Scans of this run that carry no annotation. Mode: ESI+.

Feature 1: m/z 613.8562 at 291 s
'177.053','100' / '316.112','57' / '245.073','38' / '439.178','36' / '180.101','26' / '217.080','23' / '429.194','21' / '345.223','17' / '317.120','16' / '571.383','12' / '440.188','12' / '232.137','11' / '458.304','9' / '387.186','8' / '572.398','8' / '341.114','8' / '175.123','7' / '185.123','7' / '181.093','7' / '246.080','7' / '593.317','7' / '218.081','6' / '298.101','6' / '215.083','6' / '359.192','6' / '261.151','5' / '116.071','5' / '341.181','5'.

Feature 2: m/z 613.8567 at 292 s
'180.101','100' / '316.110','92' / '245.075','68' / '177.052','63' / '232.138','40' / '439.183','38' / '429.199','35' / '217.081','24' / '571.389','18' / '528.263','17' / '305.186','16' / '458.304','12' / '401.193','11' / '246.111','11' / '157.134','11' / '317.114','11' / '387.194','10' / '388.190','9' / '440.188','9' / '263.141','9' / '359.196','8' / '345.219','8' / '246.082','8' / '430.211','8' / '145.029','8' / '229.155','8' / '177.020','7' / '612.346','7'.

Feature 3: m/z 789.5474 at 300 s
'327.228','100' / '345.240','45' / '355.261','19' / '377.282','18' / '328.230','18' / '346.241','16' / '373.269','11' / '359.268','10' / '378.283','7' / '329.235','7' / '253.193','7' / '356.262','7' / '379.232','5' / '281.230','5' / '233.160','4' / '231.136','4' / '254.203','4' / '381.244','4' / '363.248','4' / '277.217','3' / '345.184','3' / '360.268','3' / '377.188','3' / '317.205','3' / '309.216','3'.

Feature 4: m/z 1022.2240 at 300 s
'373.271','100' / '391.281','58' / '817.578','53' / '355.261','34' / '818.582','27' / '374.274','24' / '409.292','20' / '392.285','13' / '356.264','9' / '819.583','8' / '410.295','5' / '375.278','4' / '393.288','3'.

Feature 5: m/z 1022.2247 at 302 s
'373.271','100' / '391.282','61' / '817.580','41' / '374.274','32' / '355.260','32' / '818.587','23' / '409.290','19' / '392.284','17' / '356.264','11' / '819.580','6' / '375.276','5' / '410.296','3'.

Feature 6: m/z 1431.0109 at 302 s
'817.578','100' / '818.580','56' / '819.585','16' / '373.269','12' / '391.282','5' / '1225.872','5' / '820.586','4' / '409.292','4' / '1226.868','3'.

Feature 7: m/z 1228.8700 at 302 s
'373.271','100' / '391.282','39' / '355.261','33' / '374.274','28' / '817.578','19' / '392.285','12' / '818.580','11' / '356.263','11' / '409.292','10' / '375.277','4' / '819.583','4' / '410.295','4'.

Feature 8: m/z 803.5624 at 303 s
'341.244','100' / '359.255','53' / '342.249','24' / '360.259','15' / '355.262','11' / '373.271','9' / '323.234','8' / '377.266','4' / '356.265','3'.

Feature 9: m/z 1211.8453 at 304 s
'359.255','100' / '341.247','49' / '377.267','49' / '373.272','42' / '803.564','39' / '360.261','33' / '374.276','23' / '804.559','20' / '342.245','19' / '355.262','11' / '378.273','11' / '395.275','8' / '391.279','6' / '377.218','6' / '361.257','5' / '805.583','5' / '356.265','4' / '375.273','4' / '179.070','4' / '785.562','3' / '377.184','3' / '395.208','3' / '767.538','3'.

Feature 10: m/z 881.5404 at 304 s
'355.261','100' / '373.273','96' / '357.277','43' / '356.260','19' / '374.275','14' / '337.246','12' / '391.284','10' / '358.280','10' / '375.275','9' / '177.053','8' / '195.137','5' / '243.129','5' / '338.252','5' / '319.228','5' / '392.283','5' / '173.122','5' / '526.239','5' / '765.401','4' / '165.098','4' / '439.182','4' / '470.268','4' / '284.193','4' / '431.271','4' / '167.103','3' / '376.296','3' / '391.240','3' / '434.346','3' / '455.261','3'.

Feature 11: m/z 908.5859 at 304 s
'464.280','100' / '500.301','41' / '465.282','35' / '482.289','33' / '501.301','12' / '466.289','11' / '483.285','7' / '502.310','5' / '499.252','4' / '147.111','4' / '177.101','3' / '275.201','3' / '462.296','3' / '481.298','3' / '427.280','3' / '237.153','3' / '445.211','3' / '484.292','3' / '467.243','3' / '215.186','3' / '498.320','3' / '355.260','3'.

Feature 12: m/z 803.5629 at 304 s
'341.246','100' / '359.256','45' / '342.250','23' / '355.262','13' / '373.271','12' / '360.258','10' / '395.286','8' / '356.260','7' / '323.234','6' / '374.270','5' / '377.268','3'.

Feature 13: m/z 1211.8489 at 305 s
'359.254','100' / '377.264','68' / '803.563','54' / '373.270','53' / '341.247','46' / '360.259','38' / '804.570','31' / '395.285','18' / '378.268','14' / '342.250','12' / '374.273','12' / '355.263','9' / '396.270','8' / '375.276','8' / '767.547','7' / '785.569','6' / '803.486','6' / '805.569','6' / '356.263','6' / '1105.694','5' / '393.157','5' / '817.573','5' / '391.274','4' / '242.148','4' / '343.255','4' / '394.223','4' / '303.165','4' / '131.069','4'.

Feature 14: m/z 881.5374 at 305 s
'373.269','100' / '355.261','73' / '356.265','29' / '374.272','26' / '357.276','24' / '337.251','15' / '391.294','12' / '159.118','8' / '345.273','7' / '303.176','6' / '375.273','6' / '259.166','6' / '339.266','6' / '147.124','5' / '338.256','5' / '474.258','5' / '265.147','4' / '374.231','4' / '477.284','4' / '392.282','3' / '211.142','3' / '181.123','3' / '193.125','3' / '428.316','3' / '471.190','3'.

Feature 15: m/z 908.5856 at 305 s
'464.279','100' / '482.292','43' / '500.297','36' / '465.280','29' / '466.275','11' / '501.305','11' / '466.315','7' / '431.274','7' / '503.289','6' / '241.063','6' / '355.251','6' / '497.136','6' / '432.282','5' / '183.105','5' / '500.252','5' / '364.202','5' / '177.051','5' / '484.296','5' / '502.302','5' / '314.149','5' / '498.100','5' / '443.324','4' / '499.323','4' / '212.106','4' / '483.298','4' / '482.238','4' / '230.111','4' / '497.754','4'.

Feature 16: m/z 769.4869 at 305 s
'355.261','100' / '279.227','74' / '373.273','68' / '277.212','48' / '280.232','13' / '278.216','13' / '356.259','12' / '374.282','11' / '180.099','11' / '337.254','10' / '159.116','10' / '137.132','9' / '241.064','9' / '337.232','9' / '356.189','8' / '95.088','8' / '181.120','8' / '356.226','8' / '173.129','8' / '249.187','7' / '479.153','7' / '147.115','7' / '177.128','7' / '361.191','7' / '209.159','7' / '125.099','7' / '177.060','7' / '193.120','7'.

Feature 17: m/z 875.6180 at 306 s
'431.314','100' / '413.302','69' / '355.260','56' / '373.275','37' / '414.300','24' / '374.269','20' / '395.290','20' / '177.054','19' / '432.312','18' / '353.247','14' / '466.213','12' / '469.252','11' / '450.315','9' / '377.199','9' / '356.271','9' / '371.263','8' / '159.092','8' / '433.319','8' / '149.098','8' / '161.133','8' / '337.246','8' / '359.273','8' / '171.107','7' / '197.152','7' / '429.288','7' / '319.212','7' / '329.190','7' / '345.266','7'.

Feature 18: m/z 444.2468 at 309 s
'138.091','100' / '251.173','23' / '207.148','17' / '122.060','15' / '140.106','12' / '139.095','10' / '235.135','6' / '252.182','5' / '444.247','5' / '120.083','5' / '279.164','4' / '124.077','3' / '297.176','3' / '208.151','3'.

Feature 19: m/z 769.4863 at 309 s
'279.230','100' / '355.260','32' / '280.231','19' / '373.270','19' / '137.130','9' / '391.278','8' / '356.265','8' / '209.152','7' / '223.167','7' / '95.086','6' / '195.138','6' / '151.147','5' / '374.272','5' / '277.219','4' / '149.130','4' / '123.116','4' / '159.117','4' / '191.142','3' / '261.221','3' / '337.245','3'.

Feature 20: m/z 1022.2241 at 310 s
'391.280','100' / '817.577','75' / '373.270','52' / '818.582','41' / '392.284','28' / '374.274','13' / '819.583','11' / '355.260','10' / '393.287','3'.

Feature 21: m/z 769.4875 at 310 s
'279.229','100' / '355.258','22' / '280.237','15' / '373.270','12' / '356.261','8' / '261.219','7' / '137.133','7' / '209.149','7' / '337.242','6' / '195.137','6' / '395.295','6' / '95.083','5' / '173.132','5' / '159.117','5' / '151.145','4' / '391.280','4' / '361.197','4' / '135.112','3' / '109.101','3'.

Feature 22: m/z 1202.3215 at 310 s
'279.229','100' / '391.281','84' / '817.577','80' / '818.581','55' / '373.269','39' / '769.488','28' / '392.279','21' / '389.258','13' / '770.502','12' / '280.239','11' / '374.282','11' / '301.215','11' / '819.599','10' / '819.558','8' / '432.279','7' / '839.563','6' / '791.455','6' / '383.193','6' / '799.436','5' / '356.255','5' / '820.590','5' / '361.174','5' / '687.512','4' / '108.089','4' / '307.229','4' / '359.269','4' / '281.213','4' / '771.488','4'.

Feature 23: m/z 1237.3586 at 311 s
'817.576','100' / '839.554','64' / '818.582','57' / '391.279','55' / '840.560','48' / '431.270','31' / '373.273','27' / '426.315','21' / '819.581','21' / '841.578','15' / '374.273','13' / '392.280','11' / '432.286','9' / '834.602','7' / '820.597','7' / '819.640','6' / '389.270','6' / '433.283','5' / '833.577','5' / '799.567','4' / '964.697','4' / '355.266','3' / '819.518','3' / '407.270','3' / '408.271','3' / '427.328','3' / '833.672','3' / '405.221','3'.

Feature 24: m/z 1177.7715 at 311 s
'279.229','100' / '391.283','24' / '280.232','21' / '373.272','18' / '392.282','7' / '374.274','6' / '355.261','4' / '356.263','3' / '209.152','3'.

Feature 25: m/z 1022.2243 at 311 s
'391.281','100' / '817.579','64' / '373.271','47' / '818.583','35' / '392.286','28' / '374.274','14' / '355.260','10' / '819.587','10' / '393.286','5'.

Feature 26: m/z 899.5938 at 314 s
'491.309','100' / '492.310','36' / '473.299','28' / '568.255','18' / '429.231','15' / '489.293','14' / '474.308','13' / '488.292','12' / '431.269','11' / '355.257','11' / '423.237','10' / '166.089','10' / '265.155','10' / '445.297','9' / '132.101','9' / '379.288','9' / '363.293','8' / '494.261','8' / '444.276','8' / '116.074','8' / '215.139','7' / '255.179','7' / '455.311','7' / '727.281','7' / '204.083','7' / '395.286','7' / '287.166','7' / '256.173','6'.

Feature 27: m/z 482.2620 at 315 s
'176.106','100' / '188.143','44' / '289.189','39' / '158.098','38' / '169.132','16' / '245.162','16' / '335.189','15' / '317.179','10' / '160.074','9' / '120.079','9' / '290.193','8' / '126.128','8' / '203.116','8' / '130.065','7' / '160.115','7' / '132.077','7' / '127.133','6' / '189.145','6' / '279.169','5' / '273.155','5' / '177.105','5' / '159.100','4' / '166.085','4' / '143.083','4' / '353.200','4' / '186.092','4' / '86.099','4' / '152.105','4'.

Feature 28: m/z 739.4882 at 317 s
'361.282','100' / '379.294','96' / '380.293','24' / '362.284','18' / '344.254','13' / '290.211','8' / '381.302','6' / '345.262','6' / '448.248','4' / '318.120','3' / '333.191','3' / '319.221','3' / '165.125','3' / '737.363','3' / '334.162','3'.

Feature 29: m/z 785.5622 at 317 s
'379.293','100' / '361.282','52' / '380.295','27' / '362.283','13' / '344.257','5' / '279.230','5'.

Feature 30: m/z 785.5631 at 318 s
'379.292','100' / '361.281','62' / '380.296','19' / '362.286','11' / '381.298','4' / '344.257','4' / '273.183','3' / '380.248','3'.

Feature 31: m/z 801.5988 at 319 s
'379.293','100' / '361.281','48' / '380.294','24' / '362.283','14' / '365.314','11' / '344.253','8' / '355.258','7' / '381.294','6' / '391.272','5' / '290.208','4' / '373.273','3' / '383.325','3' / '159.116','3'.

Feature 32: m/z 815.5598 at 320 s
'355.260','100' / '373.273','94' / '353.246','50' / '379.297','30' / '371.255','28' / '391.282','28' / '389.273','23' / '337.252','17' / '356.261','16' / '335.236','15' / '354.248','14' / '372.263','13' / '374.273','11' / '159.118','10' / '361.282','9' / '313.215','8' / '387.253','7' / '213.156','7' / '390.272','6' / '201.126','6' / '408.283','6' / '405.265','6' / '161.130','5' / '389.225','5' / '392.286','5' / '141.086','4' / '173.128','4' / '405.156','4'.

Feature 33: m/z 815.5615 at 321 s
'373.271','100' / '355.261','72' / '371.257','30' / '353.248','30' / '391.281','24' / '407.279','22' / '389.263','16' / '374.279','16' / '372.259','11' / '335.231','10' / '354.246','7' / '120.079','7' / '356.271','7' / '405.245','6' / '390.263','6' / '313.258','6' / '303.169','5' / '229.152','5' / '279.235','5' / '255.174','5' / '195.143','5' / '325.151','5' / '351.232','5' / '245.134','5' / '157.101','4' / '104.052','4' / '231.171','4' / '255.213','4'.

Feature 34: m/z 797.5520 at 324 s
'355.259','100' / '373.269','64' / '389.265','25' / '356.263','22' / '374.276','17' / '371.257','13' / '353.243','10' / '390.271','6' / '391.279','5' / '357.275','5' / '343.262','4' / '337.243','4' / '354.251','3' / '245.151','3'.

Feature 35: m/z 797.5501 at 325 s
'355.262','100' / '373.270','54' / '356.263','21' / '389.267','19' / '374.273','18' / '353.245','15' / '371.253','11' / '390.269','8' / '337.250','7' / '372.268','5' / '245.156','4' / '343.257','4' / '357.271','4' / '355.205','4'.

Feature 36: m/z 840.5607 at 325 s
'431.274','100' / '432.277','31' / '360.189','20' / '429.255','16' / '265.116','11' / '247.107','9' / '433.277','9' / '430.255','9' / '136.074','8' / '356.264','8' / '378.200','7' / '449.288','7' / '428.243','6' / '237.124','5' / '491.292','4' / '215.135','3' / '315.161','3' / '361.195','3' / '429.213','3' / '355.236','3'.

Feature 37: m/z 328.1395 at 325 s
'326.373','100' / '186.218','18' / '268.129','12' / '98.983','7' / '209.113','6' / '191.094','6' / '175.081','6' / '174.986','5' / '220.117','5' / '298.132','5' / '123.081','5' / '171.968','5' / '185.058','5' / '118.041','5' / '103.048','5' / '125.053','4' / '326.301','4' / '269.114','4' / '195.063','4' / '137.097','4' / '179.142','4'.

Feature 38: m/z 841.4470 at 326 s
'431.270','100' / '491.286','43' / '360.189','35' / '378.200','35' / '265.113','32' / '432.274','32' / '379.301','22' / '433.283','19' / '429.265','17' / '492.286','12' / '463.287','11' / '361.191','11' / '431.210','9' / '136.073','9' / '430.241','8' / '334.167','8' / '237.120','8' / '247.107','7' / '192.102','7' / '373.275','7' / '839.490','6' / '355.201','6' / '472.298','6' / '172.075','6' / '588.320','6' / '839.580','6' / '514.332','6' / '373.314','5'.

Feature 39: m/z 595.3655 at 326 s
'180.101','100' / '188.069','63' / '238.084','47' / '205.096','36' / '210.091','22' / '181.104','15' / '159.092','14' / '323.172','13' / '303.167','11' / '351.165','8' / '159.112','8' / '116.068','6' / '189.072','6' / '344.167','6' / '199.098','6' / '211.094','5' / '256.083','5' / '226.118','5' / '245.111','5' / '315.127','5' / '182.111','4' / '343.161','4' / '355.258','4' / '335.237','4' / '559.359','4' / '130.060','4' / '229.154','4' / '86.096','4'.

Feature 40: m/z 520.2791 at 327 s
'393.122','100' / '394.125','32' / '395.127','11' / '120.079','10' / '486.324','9' / '393.071','8' / '133.099','7' / '166.087','7' / '207.114','5' / '135.114','5' / '518.352','5' / '338.176','5' / '393.035','5' / '339.256','5' / '131.084','5' / '215.176','5' / '177.054','5' / '148.058','5' / '147.078','4' / '346.120','4' / '355.262','4' / '449.259','4' / '495.258','4' / '315.196','4' / '247.125','4' / '347.048','4' / '518.282','4' / '202.007','4'.

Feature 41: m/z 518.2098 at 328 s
'393.125','100' / '394.134','21' / '228.046','17' / '214.028','14' / '166.085','12' / '188.070','11' / '449.254','10' / '180.095','9' / '175.111','9' / '431.240','9' / '230.063','8' / '177.052','8' / '516.339','8' / '142.048','8' / '515.326','7' / '215.177','7' / '395.123','7' / '467.265','7' / '179.091','7' / '148.059','7' / '157.096','7' / '149.134','7' / '149.095','7' / '164.071','7' / '239.176','6' / '217.136','6' / '500.314','6' / '146.056','6'.

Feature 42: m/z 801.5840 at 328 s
'355.263','100' / '373.275','71' / '391.277','34' / '357.274','30' / '356.264','29' / '374.283','27' / '358.285','16' / '295.217','10' / '343.272','10' / '609.312','9' / '371.263','9' / '353.248','8' / '389.273','8' / '355.210','8' / '407.273','8' / '359.176','8' / '369.121','8' / '364.299','7' / '471.165','7' / '215.174','7' / '277.209','7' / '267.148','7' / '126.020','7' / '159.117','7' / '180.103','7' / '477.217','6' / '325.254','6' / '392.281','6'.

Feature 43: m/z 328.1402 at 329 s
'326.374','100' / '186.222','20' / '268.111','15' / '298.127','15' / '289.120','7' / '213.156','6' / '275.128','6' / '259.140','5' / '94.059','5' / '215.091','5' / '187.076','5' / '245.111','5' / '177.163','5' / '201.087','5' / '230.116','4' / '110.077','4' / '164.066','4' / '238.111','4' / '179.142','4' / '260.115','4' / '270.179','4' / '146.102','4' / '163.077','4' / '210.072','4' / '84.087','4' / '280.120','4'.

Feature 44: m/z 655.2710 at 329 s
'655.269','100' / '180.104','11' / '177.059','9' / '263.137','8' / '247.118','8' / '123.078','8' / '203.113','7' / '275.200','7' / '633.812','7' / '471.275','7' / '144.082','6' / '219.080','6' / '240.106','6' / '585.115','6' / '291.158','6' / '255.166','6' / '126.027','6' / '185.126','6' / '484.168','6' / '195.094','6' / '351.169','6' / '383.192','6' / '277.207','6' / '233.160','5' / '315.191','5' / '328.083','5' / '652.366','5' / '596.256','5'.

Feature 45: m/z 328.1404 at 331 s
'326.376','100' / '186.222','23' / '259.115','10' / '298.131','9' / '268.122','7' / '91.048','6' / '247.108','5' / '222.018','5' / '247.211','5' / '133.108','5' / '308.247','4' / '95.092','4' / '173.119','4' / '220.146','4' / '224.050','4' / '155.985','4' / '109.060','4' / '137.057','4' / '77.041','4' / '129.067','4' / '151.110','4' / '296.252','4' / '197.017','4' / '247.090','4' / '193.129','4' / '110.068','4' / '275.126','4' / '269.122','4'.

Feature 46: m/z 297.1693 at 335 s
'166.087','100' / '180.098','80' / '123.043','14' / '125.081','12' / '124.075','11' / '110.059','11' / '164.069','11' / '131.077','10' / '168.097','10' / '135.119','10' / '167.089','8' / '269.129','7' / '179.088','7' / '79.057','7' / '136.111','7' / '154.072','6' / '165.077','6' / '106.061','6' / '167.045','6' / '137.062','6' / '105.070','6' / '177.086','6' / '97.099','5' / '126.093','5' / '138.088','5' / '181.111','5' / '186.121','5' / '95.088','5'.

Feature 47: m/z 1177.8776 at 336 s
'357.276','100' / '358.281','25' / '375.287','16' / '785.590','5' / '376.291','4'.

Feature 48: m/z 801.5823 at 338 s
'355.263','100' / '357.277','57' / '373.268','49' / '356.265','31' / '381.309','29' / '358.284','21' / '409.296','17' / '363.301','12' / '371.256','9' / '337.251','8' / '382.312','8' / '391.271','8' / '313.215','7' / '219.111','6' / '374.284','6' / '217.137','6' / '179.112','6' / '129.050','6' / '147.033','6' / '413.262','6' / '120.079','5' / '343.265','5' / '163.106','5' / '191.106','5' / '353.246','5' / '303.169','5' / '297.240','5' / '373.150','5'.

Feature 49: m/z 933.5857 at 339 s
'617.329','100' / '615.310','84' / '616.316','45' / '618.328','33' / '313.150','18' / '315.161','16' / '619.343','13' / '325.150','13' / '327.162','6' / '314.148','5' / '615.193','5' / '120.080','5' / '293.209','4' / '363.293','4' / '620.340','4' / '769.339','4' / '616.251','3' / '463.321','3' / '303.170','3'.

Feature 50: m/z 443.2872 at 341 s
'443.284','100' / '149.096','10' / '150.102','6' / '109.106','5' / '149.130','4' / '153.097','4' / '159.115','4' / '199.147','4' / '197.099','4' / '228.135','3' / '194.104','3' / '146.102','3' / '207.138','3' / '226.175','3' / '175.114','3' / '131.116','3' / '95.084','3' / '425.301','3' / '293.216','3' / '120.075','3' / '103.057','3' / '142.074','3' / '191.129','3' / '347.175','3' / '192.079','3' / '133.101','3' / '187.145','3' / '225.996','3'.

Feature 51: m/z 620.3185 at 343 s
'540.004','100' / '230.041','43' / '477.989','43' / '455.982','33' / '558.013','29' / '393.967','22' / '415.971','22' / '620.318','19' / '475.995','17' / '351.958','11' / '413.968','10' / '541.004','9' / '313.149','8' / '248.978','7' / '331.951','7' / '353.962','6' / '457.983','6' / '203.099','5' / '288.928','5' / '177.054','5' / '618.289','5' / '266.927','5' / '448.313','5' / '395.964','5' / '602.024','5' / '290.925','5' / '539.928','5' / '239.190','5'.

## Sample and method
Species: Mus musculus
MS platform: maXis
Preparation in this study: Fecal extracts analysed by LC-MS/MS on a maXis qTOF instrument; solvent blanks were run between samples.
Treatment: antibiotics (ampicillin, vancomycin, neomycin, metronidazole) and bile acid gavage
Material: feces
Method: maXis qTOF, LC-MS/MS
Time: before antibiotics
Project: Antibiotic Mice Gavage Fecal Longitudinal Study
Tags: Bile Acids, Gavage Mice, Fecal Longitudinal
